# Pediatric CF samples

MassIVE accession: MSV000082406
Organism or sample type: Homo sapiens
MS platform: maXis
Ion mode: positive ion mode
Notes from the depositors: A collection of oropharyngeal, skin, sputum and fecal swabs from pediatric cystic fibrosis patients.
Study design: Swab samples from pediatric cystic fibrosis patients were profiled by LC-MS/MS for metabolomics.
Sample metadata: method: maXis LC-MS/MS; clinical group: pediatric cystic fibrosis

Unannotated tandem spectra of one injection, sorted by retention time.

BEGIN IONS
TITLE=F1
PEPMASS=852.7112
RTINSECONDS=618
95.0466 51
124.1144 35
171.1372 97
177.1587 45
183.2108 50
195.1354 47
283.2604 999
284.2621 240
309.2831 42
397.2874 73
466.3753 38
850.6284 54
850.6957 40
852.7056 201
END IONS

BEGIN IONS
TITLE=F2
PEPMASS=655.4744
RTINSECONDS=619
149.1294 27
187.1156 22
264.2668 68
265.2617 33
282.2727 72
300.2854 49
337.1043 163
338.1079 130
339.1043 35
343.2181 30
399.2161 22
652.5248 33
653.4574 31
655.4731 999
END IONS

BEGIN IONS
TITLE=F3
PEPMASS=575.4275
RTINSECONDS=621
89.0544 93
121.0953 106
185.1538 211
217.1488 93
223.0939 106
261.1026 138
291.1519 154
317.1707 95
319.1849 999
337.0988 128
421.3221 105
573.4179 264
573.4899 186
575.4249 692
END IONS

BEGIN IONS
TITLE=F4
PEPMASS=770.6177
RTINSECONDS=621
199.1707 159
233.1736 77
260.2370 86
283.2588 83
284.2675 87
301.2140 78
337.1043 70
349.0554 84
366.3315 76
455.3188 94
459.3427 412
767.5569 82
768.5595 71
770.6193 999
END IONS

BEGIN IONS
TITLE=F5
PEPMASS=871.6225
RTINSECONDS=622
117.0865 626
157.1185 724
175.1291 999
233.1706 903
244.1631 281
291.2136 387
349.2588 291
505.3326 428
563.3735 359
616.4645 402
679.4567 352
868.6201 290
869.6558 402
871.6238 994
END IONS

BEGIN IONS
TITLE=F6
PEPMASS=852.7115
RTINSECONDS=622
97.0604 28
265.1581 28
283.2598 999
284.2647 114
285.2645 31
315.2907 43
337.1038 28
355.2769 31
367.3561 39
536.4155 28
807.9943 66
849.4959 31
849.5946 35
852.7081 185
END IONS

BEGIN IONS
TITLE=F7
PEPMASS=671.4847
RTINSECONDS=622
123.1119 108
209.1116 133
264.2661 128
282.2789 123
291.1423 108
327.3015 157
355.2444 108
583.3943 999
584.3968 161
654.4721 109
668.4548 105
669.4437 138
669.4994 252
671.4846 401
END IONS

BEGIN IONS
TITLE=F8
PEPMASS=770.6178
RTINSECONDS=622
123.0751 121
172.1352 93
199.1680 149
260.2354 104
283.2614 160
284.2645 259
285.2718 79
365.1384 90
420.2826 74
442.3386 78
459.3453 147
767.5866 94
768.6044 165
770.6198 999
END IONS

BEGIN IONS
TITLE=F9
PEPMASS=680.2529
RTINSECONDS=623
167.1055 22
243.0956 22
283.2608 139
284.2628 79
337.1025 360
338.1064 114
339.1129 25
365.1335 999
366.1368 174
367.1386 33
677.5325 36
677.5663 32
678.5155 45
678.5854 23
END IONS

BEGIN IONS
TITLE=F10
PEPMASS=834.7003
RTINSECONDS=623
89.0546 29
175.1316 26
271.2573 30
309.2357 32
309.2760 999
310.2790 188
337.1008 53
517.3794 32
519.3954 33
767.5564 27
831.5557 34
832.6102 26
832.7087 35
834.6913 137
END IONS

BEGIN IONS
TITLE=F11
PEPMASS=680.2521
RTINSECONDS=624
183.1012 26
199.1679 33
283.2590 159
284.2676 43
337.1022 430
338.1063 58
365.1337 999
366.1376 184
367.1410 23
369.2402 22
677.5024 35
678.4750 34
678.5367 24
678.5837 25
END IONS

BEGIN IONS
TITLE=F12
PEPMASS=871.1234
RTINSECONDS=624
117.0872 566
157.1187 513
175.1283 678
186.1210 582
215.1417 470
233.1697 720
244.1610 382
273.1865 380
291.2125 300
447.2917 339
505.3343 329
868.6444 311
869.1475 291
871.1232 999
END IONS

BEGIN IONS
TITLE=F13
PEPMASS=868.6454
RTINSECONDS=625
115.0712 427
117.0876 544
157.1178 482
175.1295 999
186.1195 570
215.1435 314
233.1718 886
244.1611 406
273.1846 414
291.2166 432
349.2545 385
447.2958 477
505.3351 316
737.5022 337
END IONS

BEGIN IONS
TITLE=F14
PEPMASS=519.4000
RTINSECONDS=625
111.0457 99
115.0736 77
165.0870 89
171.1345 62
191.1777 70
217.1363 66
231.0929 100
233.1146 145
235.1275 999
235.1798 62
366.1441 81
450.3954 83
517.3826 151
519.4048 297
END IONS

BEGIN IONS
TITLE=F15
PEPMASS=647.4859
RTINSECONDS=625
139.0345 57
163.0662 63
180.9858 75
227.2008 73
283.2571 65
313.2761 75
333.2049 82
335.2181 90
337.1036 464
347.2875 79
391.2402 84
437.3351 50
645.4642 181
647.4797 999
END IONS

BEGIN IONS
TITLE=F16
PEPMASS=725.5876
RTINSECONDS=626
199.1666 112
215.1600 57
283.2587 162
284.2648 152
389.2501 91
438.2908 61
447.2939 118
467.3143 73
505.3338 98
525.3480 83
563.3719 142
621.4167 167
679.4710 108
725.5915 999
END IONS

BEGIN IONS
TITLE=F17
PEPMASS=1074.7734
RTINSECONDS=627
117.0869 539
157.1187 240
175.1306 401
233.1753 132
244.1638 176
250.1993 158
273.1967 156
291.2154 154
474.3523 130
853.5810 258
1071.7845 283
1072.2864 402
1072.7869 324
1074.7667 999
END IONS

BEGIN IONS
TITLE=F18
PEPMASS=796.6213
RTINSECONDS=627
117.0870 47
133.0800 41
195.0910 36
199.1641 42
227.1983 999
228.2021 92
309.2757 60
311.2834 45
312.2970 57
317.2057 39
657.4951 37
793.5904 42
794.5212 45
796.6283 286
END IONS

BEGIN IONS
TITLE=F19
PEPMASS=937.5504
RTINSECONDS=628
133.0846 23
189.1183 20
395.0201 18
413.0312 24
470.0924 16
525.1546 21
563.3553 16
767.4027 21
786.5615 17
871.5650 16
933.6412 21
934.6462 32
935.5333 292
937.5450 999
END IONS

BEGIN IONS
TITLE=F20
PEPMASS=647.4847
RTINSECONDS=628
149.1257 68
151.0946 89
177.1727 60
217.1108 57
251.1136 61
335.1789 84
337.1053 944
338.1084 60
355.2777 71
371.2685 59
391.2407 101
547.3942 59
645.4755 211
647.4814 999
END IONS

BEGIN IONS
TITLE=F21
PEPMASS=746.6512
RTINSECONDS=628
135.1149 51
151.1063 49
182.1892 42
227.1905 34
309.2774 999
309.3440 44
310.2798 174
311.2945 201
312.2967 34
315.2808 34
353.3007 38
742.5831 64
743.5911 73
746.6494 137
END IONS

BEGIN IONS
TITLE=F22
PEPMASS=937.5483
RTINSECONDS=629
165.0868 13
207.1298 11
277.1776 12
307.2608 11
337.1058 12
396.0323 15
413.0404 20
414.0394 20
469.0979 20
933.6484 15
935.5358 336
935.6559 12
935.7004 13
937.5490 999
END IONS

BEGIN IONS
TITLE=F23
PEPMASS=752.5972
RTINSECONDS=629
183.1034 24
227.1975 999
228.2017 122
255.2297 20
272.2358 24
333.2664 20
359.2777 33
365.1421 29
479.2918 21
524.3305 22
749.5215 34
750.5454 36
752.6027 203
END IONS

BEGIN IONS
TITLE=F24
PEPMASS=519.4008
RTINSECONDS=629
105.0660 68
113.0532 58
164.9156 60
185.1454 68
190.0214 78
233.0748 82
233.1170 80
235.1290 999
236.1273 77
255.2329 194
470.3996 61
517.3824 87
517.4188 62
519.3989 364
END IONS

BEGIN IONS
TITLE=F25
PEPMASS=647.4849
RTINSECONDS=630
96.0846 52
109.0954 69
123.1159 71
279.2284 49
313.2653 56
321.2474 49
325.2820 68
333.2052 71
337.1031 999
355.2879 77
390.2249 66
615.4882 54
645.4732 242
647.4813 504
END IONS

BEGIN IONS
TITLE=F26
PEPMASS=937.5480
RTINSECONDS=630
307.2609 16
395.0231 30
396.0234 18
413.0339 48
414.0379 33
451.0799 14
469.0944 36
470.1078 19
526.1630 34
933.6557 17
934.6559 14
935.5333 223
935.6726 17
937.5490 999
END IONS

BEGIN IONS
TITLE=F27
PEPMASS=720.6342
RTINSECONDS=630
115.0704 70
117.0867 102
157.1163 69
175.1285 242
186.1192 56
215.1586 67
233.1715 243
283.2596 999
284.2640 205
447.2918 118
505.3342 71
655.4899 53
679.4547 74
720.6368 379
END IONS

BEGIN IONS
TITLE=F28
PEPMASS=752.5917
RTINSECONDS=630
227.1974 999
228.1995 137
255.2301 45
365.1424 26
749.6054 31
750.5638 56
END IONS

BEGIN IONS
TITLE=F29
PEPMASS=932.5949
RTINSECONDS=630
395.0237 795
411.0202 247
413.0334 999
414.0363 232
451.0889 144
469.0945 933
470.1006 167
523.1436 257
525.1600 725
526.1633 221
581.2186 309
655.2967 347
711.3580 274
841.4931 249
END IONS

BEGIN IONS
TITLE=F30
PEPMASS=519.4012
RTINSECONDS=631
91.0553 41
109.0604 50
143.1022 81
152.1071 41
205.1183 48
217.1124 88
233.1117 166
234.1185 55
235.1280 999
236.1299 97
287.1451 55
326.2477 42
517.4012 69
519.4057 119
END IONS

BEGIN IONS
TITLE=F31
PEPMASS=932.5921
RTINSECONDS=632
395.0218 805
411.0186 272
413.0357 704
467.0771 288
469.0955 999
470.0979 169
523.1425 196
525.1580 998
526.1639 315
581.2150 329
655.2908 475
711.3580 550
712.3603 178
841.4877 136
END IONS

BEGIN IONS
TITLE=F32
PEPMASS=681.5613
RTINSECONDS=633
199.1676 91
227.2017 22
267.1194 34
283.2631 53
285.2642 37
337.1011 362
338.1050 125
365.1329 999
366.1343 186
367.1334 52
370.2445 28
678.5440 24
679.5239 34
681.5649 398
END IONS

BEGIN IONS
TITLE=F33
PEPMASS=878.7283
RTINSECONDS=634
309.2761 999
310.2767 207
315.2871 65
365.1296 92
561.4134 87
678.5956 108
874.1190 104
874.6018 381
875.1048 627
875.6051 271
875.7021 67
876.1230 104
876.6445 61
878.7270 267
END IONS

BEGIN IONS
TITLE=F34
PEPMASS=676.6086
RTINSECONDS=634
163.0731 33
197.1125 25
283.2596 682
284.2625 153
337.1030 343
338.1003 27
338.1226 25
361.2331 58
365.1335 999
366.1416 128
405.2568 25
673.5048 29
674.5036 35
674.5552 27
END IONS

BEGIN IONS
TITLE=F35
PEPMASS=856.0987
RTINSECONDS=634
117.0849 369
175.1325 618
200.1185 275
215.1624 313
221.1357 330
229.1391 310
233.1759 317
258.1609 348
316.6994 240
417.2381 317
852.7108 999
853.6324 639
853.7216 689
856.1005 424
END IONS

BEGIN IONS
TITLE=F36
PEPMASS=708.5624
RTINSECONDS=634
199.1687 35
227.1979 999
228.2015 127
255.2312 39
365.1344 255
366.1394 105
705.4935 21
705.5707 26
END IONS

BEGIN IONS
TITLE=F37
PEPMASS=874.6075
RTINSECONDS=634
117.0876 305
186.1209 299
215.1420 285
273.1847 330
302.2060 261
389.2487 340
447.2994 293
505.3329 262
563.3748 253
679.4537 252
871.1221 514
871.6246 551
872.1324 482
874.6066 999
END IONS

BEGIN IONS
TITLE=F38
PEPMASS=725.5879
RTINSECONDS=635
115.0698 44
157.1199 47
175.1278 78
215.1395 53
233.1713 68
283.2609 43
284.2630 74
447.2906 54
505.3329 95
621.4132 78
679.4697 60
721.6447 56
723.5775 85
725.5872 999
END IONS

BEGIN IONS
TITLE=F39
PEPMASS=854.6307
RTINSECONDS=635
115.0710 154
117.0875 256
157.1176 268
175.1333 250
233.1665 151
283.2614 626
309.2796 138
417.2414 130
475.2963 101
795.5513 124
851.5751 135
852.6293 140
852.7131 169
854.6392 999
END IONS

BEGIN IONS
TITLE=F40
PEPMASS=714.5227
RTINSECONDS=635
176.1317 71
227.1994 74
229.1996 70
243.2069 56
280.2456 58
333.2713 72
359.2569 57
404.2427 59
413.2476 56
447.2378 53
447.2872 56
645.4598 55
711.5585 101
714.5192 999
END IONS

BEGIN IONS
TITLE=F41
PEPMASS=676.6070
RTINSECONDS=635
177.1597 30
203.2343 27
233.0696 34
239.1421 28
283.2604 630
284.2645 140
337.1039 348
338.1122 54
365.1346 999
366.1364 174
396.3833 26
397.2703 24
476.4494 26
673.5198 56
END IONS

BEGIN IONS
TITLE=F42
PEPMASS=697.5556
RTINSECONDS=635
133.0823 79
227.1259 60
289.0966 66
387.2499 175
412.2827 68
413.2697 76
603.4235 64
629.4329 88
659.4576 60
681.5399 73
694.5762 62
695.5055 99
695.5528 243
697.5579 999
END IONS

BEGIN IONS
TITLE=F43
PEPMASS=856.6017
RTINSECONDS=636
99.0764 134
175.1297 255
203.1248 190
215.1628 168
226.9495 185
233.1718 218
283.2632 150
316.2205 148
515.3640 139
679.4616 185
853.6835 201
854.1064 170
854.6341 999
856.6063 382
END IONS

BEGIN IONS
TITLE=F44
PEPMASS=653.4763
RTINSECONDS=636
161.1316 23
282.2761 22
309.2776 25
337.0564 22
337.1025 999
338.1060 223
345.2366 51
651.5167 51
653.4783 178
END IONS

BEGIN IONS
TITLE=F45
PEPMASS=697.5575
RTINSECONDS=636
133.0795 45
145.0708 49
163.0705 46
233.1257 49
316.2802 47
371.2321 46
387.2516 73
407.2959 54
441.3330 54
541.3188 48
629.4482 75
694.5240 48
695.5479 217
697.5607 999
END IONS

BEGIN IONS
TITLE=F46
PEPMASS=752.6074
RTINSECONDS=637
189.0918 56
211.0404 53
227.1961 117
233.1470 63
263.2372 51
291.1939 61
310.2815 103
311.2944 89
339.2984 56
749.5370 188
749.6061 89
750.5388 193
750.6199 66
752.6056 999
END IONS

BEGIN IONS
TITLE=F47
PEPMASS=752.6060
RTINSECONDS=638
109.0974 94
121.1031 80
171.1324 133
208.1166 59
260.2385 78
269.1970 53
311.2958 68
312.3027 49
337.1056 70
541.3895 57
749.5135 80
749.5938 131
750.5157 139
752.6044 999
END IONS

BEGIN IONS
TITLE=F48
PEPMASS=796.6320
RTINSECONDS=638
130.0898 59
291.2124 70
309.2768 120
310.2754 90
311.2800 119
365.1302 63
434.2905 69
434.3810 59
471.3105 61
481.3566 62
793.5856 87
794.5370 77
794.6028 60
796.6310 999
END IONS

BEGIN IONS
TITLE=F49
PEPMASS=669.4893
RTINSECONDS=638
227.1953 38
228.2016 88
229.2028 14
239.0918 12
325.1926 41
330.2081 16
365.1309 48
385.2350 23
666.4743 14
666.5271 16
667.1130 13
667.4735 24
667.5583 12
669.4907 999
END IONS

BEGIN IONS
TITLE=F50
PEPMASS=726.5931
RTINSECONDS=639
175.1293 79
199.1649 127
284.2585 79
337.1024 153
409.2738 113
438.2901 122
447.2961 95
505.3238 96
525.3431 90
563.3759 98
621.4119 117
641.4241 103
724.5757 160
726.5902 999
END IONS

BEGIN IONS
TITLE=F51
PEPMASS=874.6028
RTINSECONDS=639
157.1161 265
215.1472 255
233.1719 363
389.2475 463
447.2979 379
621.4261 322
679.4637 371
796.5502 264
871.1145 494
871.6265 999
872.1155 405
872.6028 283
872.6461 416
874.6148 725
END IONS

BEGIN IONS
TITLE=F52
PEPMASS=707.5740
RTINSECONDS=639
115.0792 45
171.1358 67
174.9486 37
227.1981 150
283.2603 39
311.2918 47
312.2968 50
337.0974 49
365.1349 999
366.1392 351
496.3360 38
703.4952 44
705.4761 87
707.5715 710
END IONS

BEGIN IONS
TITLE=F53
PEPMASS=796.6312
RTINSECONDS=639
107.0814 102
175.0969 108
233.1682 105
307.2265 93
310.2801 122
311.2847 254
337.0954 92
338.1043 89
503.3190 78
612.4067 94
792.6877 97
793.5102 82
794.5612 149
796.6329 999
END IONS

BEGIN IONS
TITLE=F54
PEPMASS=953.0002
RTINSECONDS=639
89.0567 232
119.0477 191
133.0815 746
147.0428 240
163.0734 346
177.1089 368
189.0926 175
207.1036 225
233.1197 242
251.1291 469
469.2793 196
949.6685 325
950.6483 247
953.0079 999
END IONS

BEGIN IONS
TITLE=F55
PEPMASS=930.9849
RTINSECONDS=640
119.0475 383
133.0815 350
163.0763 501
177.1091 811
207.1006 286
233.1183 248
251.1264 386
275.1591 211
295.1572 301
427.2347 202
471.2547 197
839.4750 258
928.6686 227
930.9844 999
END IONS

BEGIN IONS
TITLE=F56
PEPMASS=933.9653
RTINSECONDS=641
119.0498 370
133.0811 999
147.0437 364
163.0769 965
177.1097 800
207.1032 581
208.1056 354
233.1186 432
251.1288 561
601.3547 223
930.9855 842
931.4955 607
931.9854 597
933.9644 991
END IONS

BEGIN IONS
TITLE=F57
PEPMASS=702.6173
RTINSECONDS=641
291.2115 46
309.2780 999
310.2795 210
311.2901 158
319.1926 45
365.1295 128
387.2494 84
403.2377 56
417.2171 44
421.3494 44
631.4820 51
699.5168 76
699.5504 76
700.5387 56
END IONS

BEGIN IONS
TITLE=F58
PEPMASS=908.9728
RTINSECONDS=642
89.0546 291
119.0481 330
133.0823 999
147.0433 373
163.0753 611
177.1094 490
207.1018 501
233.1142 244
251.1301 444
295.1568 200
339.1842 186
905.6402 228
906.6446 228
908.9807 400
END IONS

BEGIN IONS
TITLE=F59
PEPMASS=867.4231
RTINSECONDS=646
119.0487 401
133.0814 999
147.0436 606
163.0741 445
177.1092 644
207.1010 857
221.1355 253
251.1278 746
513.3030 365
601.3526 302
864.4501 267
864.9410 426
865.4469 572
867.4194 949
END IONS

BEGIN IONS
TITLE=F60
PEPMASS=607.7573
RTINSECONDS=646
115.0741 443
117.0869 441
175.1304 453
233.1717 672
291.2180 353
389.2463 699
445.2722 369
447.2900 999
448.2919 464
503.3090 373
505.3377 738
506.3352 403
563.3761 519
605.4838 544
END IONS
